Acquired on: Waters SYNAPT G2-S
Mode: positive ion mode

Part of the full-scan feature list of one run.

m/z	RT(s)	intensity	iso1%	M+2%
904.591	425	5.0e4	62	-
690.506	425	3.3e4	38	-
758.687	425	3.2e4	60	-
925.517	425	1.6e4	64	-
931.528	425	1.1e4	-	-
269.227	425	8.0e3	-	-
549.488	425	6.8e3	-	-
764.469	425	5.6e3	-	-
343.263	425	5.2e3	-	-
361.274	425	4.3e3	-	-
683.501	428	1.0e4	-	-
653.550	430	1.6e4	-	-
717.590	430	1.3e4	44	-
641.591	430	4.3e3	-	-
740.522	432	8.8e5	43	10
599.503	432	1.1e5	41	10
762.505	432	6.9e4	49	-
313.274	432	4.5e4	22	-
784.487	432	1.7e4	59	-
770.564	432	1.3e4	46	-
778.477	432	1.2e4	-	-
784.585	434	1.1e6	48	12
806.567	434	1.4e5	47	-
822.541	434	7.6e4	49	20
834.600	434	2.2e4	60	23
820.585	434	9.7e3	54	-
874.555	434	9.6e3	53	-
856.582	434	4.1e3	-	-
748.498	436	4.1e3	-	-
603.535	438	4.4e5	42	9
577.519	438	4.4e4	38	9
341.305	438	3.5e4	-	-
885.547	438	3.2e4	52	-
863.565	438	3.0e4	49	-
880.591	438	1.8e4	59	-
720.553	438	1.5e4	47	-
640.587	438	1.0e4	-	-
901.516	438	7.2e3	-	-
856.507	438	5.7e3	-	-
907.527	438	5.4e3	-	-
771.512	438	5.2e3	-	-
812.544	440	4.5e5	47	12
834.526	440	3.6e4	48	18
850.498	440	6.9e3	-	-
766.538	445	2.5e5	47	12
625.519	445	3.6e4	45	-
788.520	445	2.1e4	44	-
339.289	445	1.4e4	28	-
810.503	445	5.6e3	-	-
804.490	445	5.5e3	-	-
838.559	445	4.6e3	56	-
217.018	445	4.0e3	-	-
796.584	447	1.2e4	56	-
381.252	449	3.3e3	-	-
808.584	451	5.9e5	46	-
716.523	451	1.8e5	44	11
830.567	451	6.2e4	50	-
575.503	451	3.4e4	40	14
846.541	451	3.0e4	52	36
738.504	451	1.6e4	46	-
771.489	451	5.9e3	-	-
749.534	451	4.8e3	-	-
784.585	454	4.6e6	48	12
806.567	454	4.9e5	48	-
822.541	454	2.0e5	49	20
746.569	454	1.1e5	45	11
184.073	454	2.9e4	-	-
874.554	454	2.7e4	51	-
747.493	454	2.6e4	50	-
826.557	454	1.6e4	41	-
763.468	454	1.1e4	53	-
785.636	454	8.0e3	-	-
766.577	454	7.5e3	65	-
890.528	454	7.5e3	-	-
623.500	454	6.0e3	-	-
892.539	454	5.1e3	-	-
478.327	454	4.9e3	47	-
898.554	454	3.9e3	-	-
868.538	454	3.5e3	-	-
788.543	456	7.5e4	45	13
810.528	456	8.4e3	48	-
666.603	462	1.5e4	-	-
742.538	464	4.2e4	48	13
601.519	464	7.7e3	62	-
818.568	464	6.0e3	-	-
764.521	464	5.5e3	-	-
353.079	464	3.9e3	-	-
576.498	464	3.6e3	-	-
796.585	466	5.0e4	52	15
832.582	466	2.4e4	56	-
834.599	466	2.1e4	-	-
794.564	466	3.8e3	-	-
810.600	469	2.4e5	51	14
772.585	469	2.9e4	51	-
429.240	469	1.7e4	-	-
848.555	469	1.6e4	51	21
457.271	469	1.5e4	-	-
442.301	469	1.2e4	24	-
455.313	469	9.4e3	-	-
335.125	469	7.8e3	-	-
629.550	473	1.8e5	44	11
911.562	473	1.9e4	57	-
889.580	473	1.3e4	60	-
685.516	473	1.2e4	51	19
653.550	473	1.1e4	56	-
906.607	473	9.5e3	-	-
667.606	473	6.8e3	-	-
933.543	473	4.1e3	-	-
768.590	475	1.2e4	44	-
337.105	477	1.7e5	18	-
413.266	477	5.7e4	29	6
261.110	477	8.2e3	-	-
532.384	477	5.5e3	-	-
693.621	477	4.8e3	-	-
458.275	477	4.7e3	-	-
441.297	479	4.1e4	-	-
301.141	479	1.3e4	-	-
393.299	479	7.2e3	-	-
523.379	481	1.6e4	-	-
539.353	481	7.9e3	-	-
421.233	481	3.3e3	-	-
766.537	483	4.4e4	47	-
501.397	483	7.0e3	-	-
625.518	483	7.0e3	44	-
788.522	483	6.1e3	44	-
305.157	483	3.4e3	-	-
772.585	485	5.8e4	48	13
742.538	485	2.1e4	46	-
794.605	485	9.0e3	-	-
692.618	485	8.3e3	-	-
794.568	485	7.3e3	53	-
601.519	485	5.2e3	-	-
724.527	488	1.3e4	-	-
813.573	488	5.0e3	-	-
229.141	488	3.7e3	-	-
814.559	492	3.5e4	50	14
629.550	492	1.1e4	-	-
838.559	492	9.4e3	51	-
836.540	492	3.8e3	-	-
784.585	494	4.4e5	47	12
731.606	494	2.1e5	42	11
810.600	494	2.1e5	50	14
806.566	494	4.5e4	48	-
822.541	494	2.4e4	55	-
753.587	494	2.3e4	51	-
832.582	494	2.2e4	51	-
848.555	494	1.2e4	49	24
744.587	494	6.4e3	53	-
834.600	496	5.5e5	51	15
856.582	496	5.3e4	54	19
872.556	496	3.4e4	53	32
769.551	496	2.0e4	38	-
754.538	496	1.3e4	-	-
792.557	496	8.9e3	46	-
522.597	498	3.1e4	43	8
768.553	498	8.8e3	-	-
750.543	498	4.6e3	59	-
836.088	498	3.5e3	-	-
744.581	500	4.0e3	-	-
529.371	500	3.9e3	-	-
734.569	502	9.4e5	41	10
756.551	502	8.5e4	43	-
772.525	502	4.2e4	46	19
824.541	502	7.2e3	39	-
697.478	502	4.3e3	-	-
759.564	502	3.5e3	-	-
577.419	509	7.6e3	-	-
561.449	509	6.0e3	-	-
610.184	509	4.4e3	52	-
780.635	509	3.7e3	-	-
521.456	511	5.4e3	-	-
655.566	513	1.6e4	44	-
911.562	513	4.6e3	-	-
937.575	513	3.5e3	-	-
629.550	515	4.3e4	42	11
742.539	515	1.2e4	39	-
341.304	515	4.5e3	-	-
761.699	517	1.9e4	71	-
757.621	517	1.3e4	53	-
782.567	519	1.1e6	44	10
798.541	519	3.6e5	44	18
184.073	519	7.7e4	6	-
850.554	519	5.4e4	50	16
760.531	519	5.3e4	-	-
723.494	519	4.2e4	44	-
762.009	519	3.5e4	-	-
761.240	519	2.7e4	-	-
760.660	519	2.3e4	-	-
761.454	519	1.9e4	-	-
761.508	519	1.8e4	-	-
739.468	519	1.7e4	53	-
783.068	519	1.4e4	-	-
866.528	519	1.2e4	79	-
763.247	519	1.2e4	-	-
954.614	519	1.1e4	48	-
779.559	519	9.6e3	76	-
1162.357	519	9.0e3	158	-
496.339	519	8.9e3	31	-
478.328	519	7.8e3	41	-
844.538	519	7.3e3	48	-
